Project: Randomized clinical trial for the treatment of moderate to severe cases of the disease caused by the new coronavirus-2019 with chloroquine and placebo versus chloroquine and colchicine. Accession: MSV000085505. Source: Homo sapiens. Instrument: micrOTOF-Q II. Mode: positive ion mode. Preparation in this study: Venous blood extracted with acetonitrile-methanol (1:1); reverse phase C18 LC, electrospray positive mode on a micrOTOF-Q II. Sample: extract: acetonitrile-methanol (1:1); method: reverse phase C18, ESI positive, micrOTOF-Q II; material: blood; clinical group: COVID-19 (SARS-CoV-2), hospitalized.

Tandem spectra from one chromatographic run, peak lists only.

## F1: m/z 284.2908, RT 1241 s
25-100%:
284.2918
0-25%:
88.0636 92.0549 95.0805 102.0296 102.0871 106.0543 108.0653 111.0038 111.0713 115.0638 117.0577 118.0643 133.0788 141.0305 143.0504 149.1513 150.0336 154.0365 257.1195 265.2596 282.7560

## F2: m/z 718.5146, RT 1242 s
25-100%:
718.5106
0-25%:
86.0895 98.9762 104.0999 124.9939 184.0849 359.2624 363.0910 441.2303 482.2526 503.2945 509.9189 566.2674 574.3581 630.4185 633.9998 657.3744 658.2877 661.4420 668.4332 715.5471 716.5574

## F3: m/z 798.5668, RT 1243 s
25-100%:
184.0812 798.5737
0-25%:
98.9822 104.1014 124.9920 146.9791 185.0727 278.2664 283.9888 314.3861 468.1255 477.8835 531.1659 563.2884 590.3994 597.4627 670.5321 699.1461 766.5695 777.5051 782.6564 787.6412

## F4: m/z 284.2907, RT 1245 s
25-100%:
284.2925
0-25%:
91.0480 102.0848 116.0361 116.1075 119.0721 125.0142 129.1034 143.0640

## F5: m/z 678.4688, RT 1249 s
25-100%:
678.4647
0-25%:
104.0995 124.9946 184.0650 277.2128 285.1905 346.9434 465.1941 524.3917 533.3544 592.0579 592.3607 602.4534 608.1595 613.3610 615.4207 619.4431 659.4162 659.6617 661.6736 661.8956 663.3567

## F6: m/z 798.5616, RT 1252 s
25-100%:
798.5598
0-25%:
104.1137 184.1098 185.0811 207.9142 265.2696 405.2155 419.2596 447.2923 467.2343 483.2225 603.0304 615.4763 735.6001 754.3640 781.6644 782.6494 785.2087 786.5747 787.5060 790.3364 795.6248

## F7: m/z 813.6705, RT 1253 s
25-100%:
813.6667
0-25%:
87.0969 98.9955 100.9824 104.1009 105.0633 124.9944 184.0759 185.0702 297.2852 299.1857 325.1325 361.9656 393.3279 489.9717 522.2105 673.5085 696.8457 776.0757 796.6553 806.5640 808.5812

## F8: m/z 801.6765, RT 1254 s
25-100%:
801.6748
0-25%:
86.0920 98.9753 104.1007 124.9911 184.0702 185.0821 283.0042 283.9811 407.7586 417.2184 487.2036 502.4828 561.4940 585.5806 620.4191 714.8846 716.8100 744.4479 780.0626 785.2048 787.6165

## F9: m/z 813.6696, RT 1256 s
25-100%:
184.0709 813.6713
0-25%:
86.0886 98.9765 104.1032 124.9965 185.0774 407.4227 502.3369 524.3481 578.3937 716.4939 759.5645 783.3381 795.6245 796.6813 801.5338 806.5554 807.5756 808.5615 809.6230 809.9033

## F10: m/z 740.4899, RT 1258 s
25-100%:
740.4872
0-25%:
91.0654 107.0855 123.1294 287.1438 318.1651 324.9519 337.2654 381.3229 425.2181 465.0918 478.3159 491.2866 597.4326 597.6525 599.4930 600.5206 601.4518 684.4691 721.4398 722.3886 738.4920

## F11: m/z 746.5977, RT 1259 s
25-100%:
746.5927
0-25%:
56.8895 104.0966 124.9993 184.0721 264.9875 285.0769 355.7520 361.2684 402.0503 412.9448 476.2293 482.3644 508.3641 547.3074 607.5198 610.4503 684.4905 743.3962 743.5596 743.7384 744.5463

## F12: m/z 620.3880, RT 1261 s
25-100%:
620.3866
0-25%:
95.0829 102.0792 109.0582 184.0748 253.1563 279.1420 303.1476 325.9726 337.2201 347.0632 411.3284 477.3506 481.3648 486.1159 496.3347 539.3928 547.9382 581.2208 609.1552 618.0464 618.2979

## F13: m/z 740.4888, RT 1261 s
25-100%:
361.2552 597.4335 598.4631 599.4913 600.4943 720.4489
0-25%:
105.0654 119.0818 129.0669 184.0706 282.3099 289.9825 304.2507 308.2910 363.3912 383.1829 423.1518 459.3065 563.0103 649.4053 676.3808 700.4196

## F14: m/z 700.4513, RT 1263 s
25-100%:
87.0957 104.1088 124.9915 184.0685 310.2778 322.9765 347.8465 369.2550 377.1782 392.2885 425.3058 503.2976 550.2585 557.4040 561.4601 562.4757 613.0225 633.4270 642.4133 656.4421 680.4587 685.5241

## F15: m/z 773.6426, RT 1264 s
25-100%:
124.9989 184.0763 773.6417
0-25%:
104.1042 265.1556 335.2019 342.0461 387.1087 390.2763 447.5352 476.3424 503.4948 560.1210 561.2647 635.5250 683.4136 693.4409 711.4752 719.4792 741.5494 762.4656 766.5672

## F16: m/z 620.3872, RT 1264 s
25-100%:
620.3876
0-25%:
310.2893 353.2174 389.1917 405.8813 414.1826 414.2858 432.4995 437.3702 438.0094 477.3549 479.5258 480.3358 483.3406 557.9053 561.2623 581.4416 600.3536 600.4410 601.6303 606.3600 618.5464

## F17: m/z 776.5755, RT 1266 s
25-100%:
776.5770
0-25%:
104.1110 125.0015 184.0683 258.1158 267.0067 273.0621 284.0023 315.9284 347.4232 387.3140 390.2732 464.3039 522.4567 553.6181 642.3564 660.4282 720.3467 720.5630 721.5720 742.4317 769.5847

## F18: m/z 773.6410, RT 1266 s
25-100%:
124.9922 773.6329
0-25%:
105.0606 184.0794 315.3034 323.2106 427.2506 504.3167 527.5002 534.5175 549.3321 549.6378 595.0017 632.6226 636.5590 642.4346 711.4648 721.4642 741.6272 757.5679 766.6174 771.1426

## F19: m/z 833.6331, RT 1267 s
25-100%:
95.0809 104.0983 109.0901 184.0819 265.3094 268.9938 301.0130 339.1635 393.1200 612.6924 631.5510 638.3320 650.5543 652.5980 660.7054 794.5394 800.4047 833.6396
0-25%:
578.2321 719.7097 777.5157 817.6469

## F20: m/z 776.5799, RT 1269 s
25-100%:
776.5811
0-25%:
104.1073 124.9986 184.0717 248.0138 307.1742 357.7726 363.1496 390.2661 407.2948 420.3148 420.6899 476.3630 477.3768 540.7526 577.3904 699.2451 718.4958 719.5109 725.2877 761.3346 761.4818

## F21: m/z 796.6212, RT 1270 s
25-100%:
786.6179 787.5919 796.6187
0-25%:
98.9769 109.0986 111.1095 124.9924 264.2564 308.6639 317.3625 327.2901 341.3222 394.1880 496.3275 613.5492 614.4883 733.5048 736.4904 741.4980 759.6284 760.6345 785.6357

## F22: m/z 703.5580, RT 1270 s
25-100%:
124.9932 700.4594 701.5013 703.5526
0-25%:
104.1121 289.0037 308.1835 313.3023 357.3253 441.2530 561.5212 562.5171 583.3657 607.3509 642.8207 643.3624 646.3906 683.5132 684.5190 685.4622 687.4818 694.6313

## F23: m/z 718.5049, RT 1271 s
25-100%:
718.5013
0-25%:
98.9811 104.1043 124.9974 154.8565 184.0687 185.0855 282.2709 313.2683 336.1942 457.2147 491.2351 496.1107 504.3229 575.4899 606.8622 631.3866 657.3026 658.3220 690.0763 698.4053 716.5143

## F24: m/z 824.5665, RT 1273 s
25-100%:
124.9924 184.0762 357.0081 458.1787 502.3043 503.3277 549.4637 633.3620 647.4609 766.5168 807.6725 809.6860 821.7126 824.5634
0-25%:
333.0109 457.2055 465.2362 481.3269 506.3459 641.4726 740.3412 813.6401

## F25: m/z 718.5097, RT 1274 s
25-100%:
718.5017
0-25%:
98.9846 104.0975 111.1272 124.9977 184.0677 287.0465 359.2836 370.3554 375.2097 390.3045 424.2263 503.2944 575.4922 577.6544 591.2250 604.5659 622.3464 623.4926 632.3397 700.4158 716.5677

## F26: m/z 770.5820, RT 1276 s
25-100%:
124.9956 768.5720 770.5745
0-25%:
95.0810 120.9572 121.0849 146.9790 184.0651 315.7790 345.0552 454.3006 460.2726 483.2332 504.3370 508.3074 561.4880 566.5317 601.6544 626.5684 627.5139 709.5682 710.5410

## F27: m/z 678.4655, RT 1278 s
25-100%:
678.4708
0-25%:
109.0841 124.9929 184.0637 285.0688 304.2455 310.3000 313.9310 335.0879 337.1420 364.1856 455.9487 491.2288 510.0601 524.3943 541.8065 546.3183 619.3305 646.3931 663.3428 675.4501 676.4365

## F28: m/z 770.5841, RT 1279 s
25-100%:
770.5782
0-25%:
104.1003 124.9951 184.0714 369.8751 386.1652 401.9066 489.1809 491.1561 502.3354 503.2964 564.5209 596.8289 601.6288 627.5289 628.6062 666.6106 709.5252 709.7070 739.4779 767.5040 768.5743

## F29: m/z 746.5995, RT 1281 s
25-100%:
746.6006
0-25%:
98.9821 124.9937 146.0983 184.0830 185.0763 308.3059 357.3473 359.2452 372.2181 390.2878 419.3280 468.7022 489.4269 570.4027 607.5977 648.8270 727.5564 728.5554 742.2723 743.5980 744.5375

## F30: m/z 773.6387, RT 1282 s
25-100%:
773.6292
0-25%:
98.9776 105.1022 109.0910 124.9994 184.0696 265.1737 304.0905 374.1575 387.2919 441.2425 526.3165 563.5267 583.0681 607.3441 635.5267 673.6417 679.4355 711.4675 712.4863 720.3308 755.6368

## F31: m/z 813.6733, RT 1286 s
25-100%:
813.6613
0-25%:
87.0996 98.9756 104.0987 124.9967 184.0683 185.0729 265.2665 284.0268 406.4062 465.9692 502.3320 506.3450 576.5831 641.6019 660.4069 675.5155 676.4980 764.3437 807.6250 808.5742 810.7043

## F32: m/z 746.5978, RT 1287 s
25-100%:
746.5987
0-25%:
95.0806 98.9762 104.1136 124.9960 184.0719 278.0852 280.9906 291.0109 359.2545 421.2952 444.2776 455.3403 483.2991 560.5543 607.4621 643.2175 661.9084 725.8779 727.5623 743.5701 744.5611

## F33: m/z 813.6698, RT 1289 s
25-100%:
813.6785
0-25%:
98.9769 104.1016 124.9996 125.1666 146.9780 184.0700 391.4182 452.3723 479.8011 503.2758 506.3487 508.3478 595.2947 597.4227 625.5056 675.5350 679.6707 757.5573 806.5409 809.0599 809.5795

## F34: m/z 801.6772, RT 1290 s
25-100%:
124.9953 801.6691
0-25%:
98.9800 104.1094 166.0244 184.0769 239.8987 264.2668 268.0111 414.0577 517.4071 521.8088 619.4778 661.6195 665.2172 714.2988 746.8272 747.4375 751.1328 756.3893 783.7562 797.2043

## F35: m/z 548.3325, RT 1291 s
25-100%:
86.0876 184.0651 263.2356 296.3483 298.3451 335.2707 341.7945 368.2896 369.9005 371.1833 389.0398 409.2550 429.2476 441.2188 473.9314 487.3485 496.3493 546.3058
0-25%:
319.2978 326.1913 352.2229 352.7725

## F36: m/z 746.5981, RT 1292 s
25-100%:
746.5956
0-25%:
95.0865 104.1300 124.9950 179.0025 184.0717 292.2949 359.2525 388.2748 390.2695 393.2289 406.7974 489.3654 503.2940 607.5079 615.3088 710.9446 718.6281 728.5555 744.3915 744.5472 744.7377

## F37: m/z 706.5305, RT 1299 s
25-100%:
704.5454 706.5311
0-25%:
86.0867 98.9997 104.1033 117.0951 124.9964 132.9816 184.0874 234.8197 283.1655 293.1648 357.1134 485.0142 490.8215 504.2824 506.3143 557.5907 653.6788 685.5604 688.4698 703.5751

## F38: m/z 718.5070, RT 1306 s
25-100%:
718.5020
0-25%:
124.9995 184.0811 214.7595 337.2782 395.2726 497.5710 502.3420 503.3794 525.3666 543.3896 553.3724 577.5497 594.0394 604.3970 642.4821 702.4352 703.4569 707.5345 714.5598 715.3689 716.4682

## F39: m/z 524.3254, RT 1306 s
25-100%:
124.9966 495.8143 522.5880 524.3265
0-25%:
133.0800 184.0730 320.2562 327.2095 327.3046 340.1581 341.2545 344.1219 374.8381 419.3681 454.6758 458.1448 482.2079 507.4109 509.3828 511.3659 520.4131 521.5457

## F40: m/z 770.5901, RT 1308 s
25-100%:
770.5850
0-25%:
104.1021 124.9970 184.0672 325.2689 343.0247 502.3383 508.3097 522.9312 557.3972 564.5356 571.2870 627.5471 662.4337 709.5099 710.4928 729.5117 753.6763 754.6133 755.6412 767.6881 768.5353

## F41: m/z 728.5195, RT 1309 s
25-100%:
726.5186 728.5189
0-25%:
104.0999 229.2191 301.8515 339.2813 361.2840 367.1562 387.1775 392.3127 418.2819 553.1726 587.5389 589.5391 614.9714 666.4794 667.4662 668.4782 669.4400 713.5031 716.3443 725.5334

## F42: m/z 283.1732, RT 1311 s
25-100%:
91.0474 114.0323 117.0435 203.8052 242.9419 249.1105 257.0962 281.2065

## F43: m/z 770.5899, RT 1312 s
25-100%:
768.5923 770.5810
0-25%:
104.1039 124.9922 164.9886 184.0721 265.2708 305.9830 321.1075 331.1118 439.8629 466.3378 596.3926 626.5387 627.5132 633.5269 673.3525 690.9008 696.4393 709.5011 734.5569 755.6199

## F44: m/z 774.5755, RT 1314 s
25-100%:
774.5661
0-25%:
104.1048 124.9969 133.0938 166.0246 184.0707 185.0699 297.0324 407.0961 525.2714 608.3463 627.0182 627.2348 687.4306 692.8439 715.2636 717.4390 725.5576 744.4385 757.6120 768.6065 772.7469

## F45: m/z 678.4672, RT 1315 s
25-100%:
678.4678
0-25%:
86.0886 98.9995 124.9964 184.0662 283.7539 297.2126 308.2948 335.9351 342.3064 369.3532 430.2833 441.2594 466.2938 495.4007 505.2563 524.3472 546.2926 547.2910 619.3152 646.4198 676.4686

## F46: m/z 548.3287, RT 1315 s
25-100%:
124.9948 184.0671 298.3366 548.3275
0-25%:
103.0476 104.0977 104.9974 146.9702 172.0583 281.2402 286.9919 292.3021 310.2683 325.2696 373.2374 381.8076 487.2531 508.1897 509.2173 531.2507 546.2924 546.4345

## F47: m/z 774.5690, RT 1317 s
25-100%:
774.5643
0-25%:
98.9795 104.1041 124.9934 184.0687 185.0806 270.0316 283.9956 295.9908 306.2717 364.1446 405.2801 492.4042 520.3308 521.3997 576.5760 592.2095 593.4362 717.4266 741.2943 746.5984 749.0609

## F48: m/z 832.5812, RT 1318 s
25-100%:
184.0778 652.5651 832.5726
0-25%:
106.1001 123.1138 376.9929 434.1972 477.0893 489.1941 522.3439 591.3556 649.5093 650.5528 653.5662 676.0710 697.4756 723.0574 774.5656 776.6102 777.5147 801.6055 827.9040

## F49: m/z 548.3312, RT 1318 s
25-100%:
548.3388
0-25%:
86.0889 124.9977 136.1266 270.0428 298.3475 309.1775 387.1464 398.2224 399.2129 401.4328 411.1337 413.2767 453.8843 477.0419 485.3256 488.2227 503.1954 505.3501 527.3356 531.2548 546.3581

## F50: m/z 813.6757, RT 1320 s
25-100%:
124.9955 813.6718
0-25%:
71.0022 86.0899 103.0360 104.1038 126.0053 184.0700 185.0803 264.2508 397.2681 538.2898 680.2886 706.1788 732.3405 736.5912 762.9162 774.5885 781.4798 794.0156 808.5428 810.2182

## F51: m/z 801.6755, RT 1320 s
25-100%:
184.0707 801.6775
0-25%:
95.1032 124.9954 163.0046 282.0142 284.0075 291.0166 364.3622 364.9810 379.3566 388.1552 420.3250 621.4940 745.4503 747.6007 749.4261 783.7641 784.6457 787.5967 796.5296 799.3006

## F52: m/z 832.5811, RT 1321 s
25-100%:
104.0969 652.5972 775.5603 832.5724
0-25%:
124.9998 143.0071 184.0689 356.3013 368.1357 451.9485 469.4537 492.4519 522.8473 582.7742 723.4228 775.7227 776.6231 787.3839 809.7462 811.6110 815.4456 816.4324

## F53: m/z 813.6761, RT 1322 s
25-100%:
124.9946 184.0726 813.6770
0-25%:
104.1035 105.1041 109.0912 184.1618 184.9771 263.2543 297.2571 311.2878 339.3497 422.9589 502.3236 588.4024 628.5638 629.5037 631.5604 638.4563 796.6436 797.6382 811.0822

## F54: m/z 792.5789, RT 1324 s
25-100%:
104.1013 125.0059 184.0707 792.5717
0-25%:
98.9809 146.9799 147.0323 334.1543 381.0775 388.7913 478.5298 479.3271 526.3116 550.3348 612.5193 712.4354 781.6152 783.5713 786.6137 786.7637 787.6002 790.2433

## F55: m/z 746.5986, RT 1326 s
25-100%:
746.6016
0-25%:
104.1039 124.9940 184.0684 399.7950 402.9383 457.1113 476.3499 480.2032 496.3318 504.3130 602.5067 645.0266 647.4241 697.2646 708.7460 725.5355 727.5514 729.5403 743.1483 743.5853 744.5592

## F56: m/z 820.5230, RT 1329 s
25-100%:
820.5212
0-25%:
104.1199 285.9979 367.3316 414.3919 436.2149 502.3255 601.4971 610.5479 638.6592 640.7382 719.2346 761.4631 761.8892 762.4501 763.4428 764.4074 770.6290 775.5405 778.7959 796.5399 807.4636

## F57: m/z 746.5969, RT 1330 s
25-100%:
746.5968
0-25%:
104.1017 124.9967 145.0921 184.0721 185.0642 359.2435 361.2669 390.2733 398.2407 404.3246 441.2905 465.5453 476.7713 482.3650 517.3231 574.4814 612.0121 639.8915 704.0849 743.5699 744.5641

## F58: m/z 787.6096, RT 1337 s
25-100%:
787.6056
0-25%:
87.0774 98.9763 104.1068 124.9956 125.0847 184.0749 185.0739 337.2536 480.3777 547.3674 591.3481 650.7563 684.0162 689.5186 696.4158 733.5137 756.5314 770.6199 772.5606 783.4010 784.3123

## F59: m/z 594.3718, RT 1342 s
25-100%:
594.3766
0-25%:
98.9815 104.1014 124.9960 143.0504 184.0676 281.1870 287.1560 296.2784 311.7326 330.0776 492.3932 495.3709 535.1987 559.5016 569.2109 579.3175 580.4713 591.3923 591.5422 592.5317 592.6838

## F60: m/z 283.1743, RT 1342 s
25-100%:
91.0381 114.9929 133.0820 154.0304 176.0332
